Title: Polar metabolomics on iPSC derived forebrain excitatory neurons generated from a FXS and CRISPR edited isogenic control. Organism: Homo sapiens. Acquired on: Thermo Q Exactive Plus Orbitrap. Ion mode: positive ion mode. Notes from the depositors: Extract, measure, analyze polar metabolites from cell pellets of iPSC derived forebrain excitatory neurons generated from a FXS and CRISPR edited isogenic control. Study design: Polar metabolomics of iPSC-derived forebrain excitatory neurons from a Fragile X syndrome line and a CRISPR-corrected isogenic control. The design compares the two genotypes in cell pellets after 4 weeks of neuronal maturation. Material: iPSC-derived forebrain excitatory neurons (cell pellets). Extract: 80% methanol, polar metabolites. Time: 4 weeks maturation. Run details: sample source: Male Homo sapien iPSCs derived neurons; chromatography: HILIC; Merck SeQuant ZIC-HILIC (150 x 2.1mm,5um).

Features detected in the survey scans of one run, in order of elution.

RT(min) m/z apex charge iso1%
13.46 114.092 4.6e5 - -
13.46 105.954 3.6e4 - -
13.46 160.116 2.4e4 - -
13.48 74.095 8.2e4 - -
13.48 103.956 7.0e4 - -
13.48 226.904 2.8e4 - -
13.48 120.056 2.5e4 - -
13.48 133.086 2.2e4 - -
13.53 100.112 4.3e5 - -
13.53 118.091 7.2e4 - -
13.53 84.056 1.6e4 - -
13.56 229.166 2.6e4 - -
13.56 212.164 2.2e4 - -
13.56 164.115 2.0e4 - -
13.56 198.087 2.0e4 - -
13.58 112.087 4.7e5 1 6
13.58 134.071 2.7e4 - -
13.58 180.904 1.8e4 - -
13.60 130.109 1.6e5 - -
13.60 74.095 9.6e4 - -
13.60 235.913 5.5e4 - -
13.60 194.154 2.0e4 - -
13.60 234.918 1.6e4 - -
13.63 95.061 4.4e5 - -
13.63 97.992 3.1e5 - -
13.63 259.957 3.3e4 - -
13.63 75.103 3.2e4 - -
13.63 105.074 2.5e4 - -
13.63 115.055 2.2e4 - -
13.63 458.848 2.2e4 - -
13.63 212.081 1.7e4 - -
13.65 212.085 5.2e4 - -
13.65 197.129 3.2e4 - -
13.68 233.915 6.2e4 - -
13.68 185.128 3.2e4 - -
13.68 159.100 2.9e4 - -
13.68 241.179 2.6e4 - -
13.68 260.880 1.9e4 - -
13.70 124.041 9.3e4 - -
13.70 251.200 2.0e4 - -
13.73 237.955 3.0e4 - -
13.73 183.169 2.6e4 - -
13.73 166.098 2.4e4 - -
13.73 122.060 2.4e4 - -
13.75 230.125 3.2e4 - -
13.75 357.934 2.9e4 - -
13.75 187.108 2.6e4 - -
13.75 116.002 2.4e4 - -
13.77 319.898 4.8e4 - -
13.77 140.021 3.1e4 - -
13.77 127.123 2.5e4 - -
13.77 341.880 2.2e4 - -
13.77 159.076 1.7e4 - -
13.80 100.112 4.5e5 - -
13.80 118.091 6.8e4 - -
13.80 373.322 3.1e4 - -
13.80 121.076 2.4e4 - -
13.80 190.134 2.3e4 - -
13.82 157.134 2.4e5 - -
13.82 211.200 3.8e4 - -
13.82 176.924 2.9e4 - -
13.82 118.099 2.7e4 - -
13.82 83.050 2.5e4 - -
13.82 275.175 2.3e4 - -
13.82 149.071 2.1e4 - -
13.85 285.200 2.6e4 - -
13.85 192.102 2.3e4 - -
13.85 290.269 1.9e4 - -
13.87 96.081 2.8e5 - -
13.87 204.008 2.8e4 - -
13.87 177.127 2.0e4 - -
13.89 137.107 2.5e4 - -
13.89 234.149 2.5e4 - -
13.89 322.873 2.4e4 - -
13.89 200.201 2.3e4 - -
13.89 175.123 2.0e4 - -
13.89 241.216 1.8e4 - -
13.92 251.200 2.5e4 - -
13.92 219.983 2.4e4 - -
13.92 187.144 2.2e4 - -
13.92 180.138 2.2e4 - -
13.92 167.082 2.1e4 - -
13.92 251.070 1.9e4 - -
13.92 181.122 1.7e4 - -
13.94 100.112 4.6e5 - -
13.94 113.060 2.4e4 - -
13.94 213.215 2.2e4 - -
13.97 153.066 2.8e4 - -
13.99 303.921 5.3e4 - -
13.99 203.107 2.8e4 - -
13.99 340.884 2.4e4 - -
13.99 138.103 1.9e4 - -
14.02 133.105 2.5e4 - -
14.02 239.106 2.3e4 - -
14.02 174.112 2.1e4 - -
14.02 196.133 1.6e4 - -
14.04 209.128 3.0e4 - -
14.04 107.049 2.2e4 - -
14.04 314.269 2.0e4 - -
14.04 196.169 1.9e4 - -
